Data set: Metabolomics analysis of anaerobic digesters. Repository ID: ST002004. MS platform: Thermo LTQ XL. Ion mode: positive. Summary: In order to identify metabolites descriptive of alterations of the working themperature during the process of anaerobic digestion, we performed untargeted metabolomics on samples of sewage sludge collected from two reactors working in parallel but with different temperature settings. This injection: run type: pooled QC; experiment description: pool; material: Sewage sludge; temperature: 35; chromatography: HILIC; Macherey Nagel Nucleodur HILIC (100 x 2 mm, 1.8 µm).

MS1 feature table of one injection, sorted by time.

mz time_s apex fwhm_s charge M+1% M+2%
64.015 563 1.4e5 36 - - -
165.109 563 8.0e4 11 - - -
218.033 563 4.7e4 57 - - -
260.044 563 2.5e4 47 - - -
60.349 563 8.4e3 76 - - -
158.996 564 1.0e5 23 - - -
170.128 564 8.9e4 31 - - -
120.966 564 4.1e4 27 - - -
138.938 564 3.2e4 47 - - -
286.120 564 3.0e4 20 - - -
179.048 564 2.5e4 23 - - -
146.094 564 1.1e4 37 - - -
83.060 564 1.0e4 19 - - -
200.018 564 1.0e4 21 - - -
183.047 564 9.4e3 22 - - -
687.432 565 1.3e4 14 - - -
391.284 565 9.1e3 30 - - -
60.057 565 8.9e3 8 - - -
348.053 566 1.9e4 22 - - -
220.021 566 8.5e3 11 - - -
136.940 566 3.9e5 11 - - -
196.952 566 1.4e5 55 - - -
86.096 566 1.6e4 11 - - -
150.058 567 3.5e4 15 - - -
423.163 567 2.2e4 13 - - -
256.964 567 2.0e4 28 - - -
354.941 567 2.0e4 24 - - -
697.899 567 1.2e4 7 - - -
171.132 567 1.0e4 8 - - -
708.863 567 9.7e3 13 - - -
687.936 567 8.4e3 11 - - -
60.044 568 3.9e5 11 - - -
64.015 568 1.6e5 11 - - -
287.036 568 3.4e4 19 - - -
112.895 568 3.1e4 30 - - -
290.171 568 1.4e4 23 - - -
286.100 568 1.3e4 5 - - -
365.157 568 8.9e3 13 - - -
568.331 568 8.9e3 16 - - -
74.096 570 1.4e5 47 - - -
326.065 570 3.7e4 8 - - -
384.082 570 2.7e4 22 - - -
114.892 570 1.1e4 47 - - -
198.950 570 1.1e4 32 - - -
698.399 570 9.4e3 7 - - -
158.996 571 9.1e4 29 - - -
430.302 571 2.9e4 12 - - -
479.276 571 2.8e4 29 - - -
398.002 571 1.4e4 40 - - -
709.447 571 1.2e4 12 2 92 -
193.143 571 8.2e3 26 - - -
204.141 572 1.7e4 72 - - -
719.911 572 1.3e4 9 - - -
459.307 572 8.0e3 8 - - -
219.134 573 7.2e4 16 - - -
286.107 573 3.3e4 7 - - -
104.107 573 1.7e4 10 - - -
200.027 573 1.2e4 28 - - -
136.940 574 3.7e5 5 - - -
325.073 574 5.6e4 21 - - -
145.108 574 2.1e4 10 - - -
289.113 574 1.3e4 30 - - -
410.205 574 1.1e4 9 - - -
213.934 574 9.2e3 24 - - -
81.988 575 5.3e4 38 - - -
120.966 575 4.8e4 13 - - -
304.063 575 1.2e4 24 - - -
222.005 575 8.7e3 22 - - -
507.328 575 8.2e3 8 - - -
274.176 575 1.5e4 26 - - -
306.263 575 7.8e3 21 - - -
364.285 576 2.2e4 10 - - -
315.031 576 1.2e4 18 - - -
240.999 576 1.2e4 38 - - -
269.102 576 8.6e3 6 - - -
326.068 577 3.8e4 20 - - -
286.105 577 2.6e4 14 - - -
406.202 577 9.5e3 22 - - -
56.049 577 8.0e3 8 - - -
203.139 578 1.0e5 10 - - -
219.017 578 9.7e4 54 - - -
467.188 578 1.7e4 9 - - -
237.979 578 1.3e4 38 - - -
98.975 578 1.3e4 21 - - -
305.087 578 1.2e4 28 - - -
158.984 578 1.1e4 23 - - -
324.060 578 8.7e3 9 - - -
81.044 578 8.2e3 4 - - -
96.921 578 8.2e3 13 - - -
112.896 579 2.4e4 6 - - -
435.250 579 1.9e4 49 - - -
286.129 579 1.2e4 12 - - -
223.075 579 1.1e4 12 - - -
752.389 580 8.4e3 16 - - -
192.141 581 7.5e4 38 - - -
324.062 581 1.2e4 21 - - -
158.984 581 9.6e3 19 - - -
220.021 581 9.5e3 11 - - -
362.268 581 8.5e3 5 - - -
326.067 582 3.4e4 6 - - -
345.170 582 2.0e4 18 - - -
80.993 582 1.4e4 35 - - -
200.019 582 8.3e3 16 - - -
176.139 583 2.6e5 9 - - -
88.075 583 9.8e4 38 - - -
178.125 583 3.2e4 35 - - -
164.115 583 1.5e4 17 - - -
324.076 583 1.2e4 12 - - -
304.187 583 1.1e4 13 - - -
306.050 583 1.0e4 4 - - -
515.302 583 9.7e3 6 - - -
364.091 584 1.3e4 11 - - -
182.031 584 8.7e3 10 - - -
310.092 584 8.3e3 15 - - -
325.073 585 6.0e4 13 - - -
326.067 585 5.0e4 11 - - -
189.123 585 4.8e4 12 - - -
370.014 585 3.4e4 14 - - -
508.660 585 1.1e4 10 - - -
321.131 585 8.3e3 13 - - -
332.058 586 2.7e5 14 1 7 9
322.074 586 6.5e4 16 1 14 -
349.084 586 3.7e4 13 - - -
260.160 586 2.5e4 20 - - -
117.113 586 1.6e4 9 - - -
555.240 586 1.1e4 7 - - -
480.280 586 9.0e3 12 - - -
316.063 587 4.0e4 13 - - -
286.107 587 3.3e4 23 - - -
59.061 587 2.7e4 6 - - -
299.036 587 1.4e4 9 - - -
268.103 588 2.9e4 23 - - -
104.107 588 1.5e4 11 - - -
508.325 588 1.3e4 17 - - -
524.305 588 1.3e4 15 - - -
305.047 589 1.2e5 15 - - -
343.003 589 2.8e4 14 - - -
105.042 589 1.0e4 10 - - -
298.116 589 8.6e3 8 - - -
308.096 590 9.7e4 34 1 10 -
146.094 590 2.3e4 4 - - -
205.118 590 1.5e4 8 - - -
656.470 590 1.1e4 8 - - -
276.155 590 1.1e4 5 - - -
151.096 590 8.4e3 4 - - -
224.070 591 3.5e4 14 - - -
212.087 591 2.2e4 21 - - -
279.159 591 1.7e4 8 - - -
286.098 591 1.1e4 22 - - -
455.348 591 9.7e3 16 - - -
277.105 591 8.7e3 15 - - -
81.988 592 3.9e4 10 - - -
72.080 592 1.4e4 21 - - -
325.073 592 6.1e4 6 - - -
286.128 592 1.6e4 21 - - -
114.091 592 1.3e4 29 - - -
59.062 592 9.6e3 7 - - -
60.044 593 4.1e5 25 - - -
326.068 593 4.2e4 6 - - -
609.176 593 3.1e4 15 - - -
246.145 593 1.5e4 12 - - -
83.060 593 1.5e4 10 - - -
263.178 594 1.1e5 4 - - -
281.189 594 8.3e4 4 - - -
449.217 594 7.5e4 4 - - -
247.058 594 3.5e4 5 - - -
202.155 594 1.9e4 4 - - -
242.087 594 1.3e4 12 - - -
522.999 594 1.1e4 6 - - -
222.152 594 1.1e4 26 - - -
146.099 594 1.0e4 16 - - -
165.109 595 2.5e5 16 1 6 -
144.101 595 3.2e4 6 - - -
391.284 595 8.8e3 6 - - -
144.982 596 1.5e4 12 - - -
286.130 596 9.2e3 12 - - -
304.063 597 2.8e4 4 - - -
502.373 597 2.6e4 27 - - -
286.100 597 1.7e4 18 - - -
289.113 597 1.6e4 13 - - -
303.055 598 7.6e4 13 - - -
269.102 598 1.1e4 4 - - -
195.123 598 8.5e3 10 - - -
158.986 599 9.0e3 20 - - -
622.155 600 4.0e5 11 1 16 13
605.128 600 2.8e5 12 1 17 15
321.090 600 4.7e4 9 - - -
307.059 600 2.7e4 16 - - -
268.098 600 3.6e4 7 - - -
268.097 601 3.7e4 22 - - -
303.045 601 2.7e4 13 - - -
320.075 601 2.1e4 13 - - -
370.295 601 1.9e4 23 - - -
361.121 601 1.8e4 19 - - -
320.176 601 1.3e4 7 - - -
82.096 601 1.2e4 8 - - -
303.084 602 7.0e4 14 - - -
303.052 602 6.9e4 14 - - -
303.089 602 3.8e4 8 - - -
320.112 602 2.6e4 15 - - -
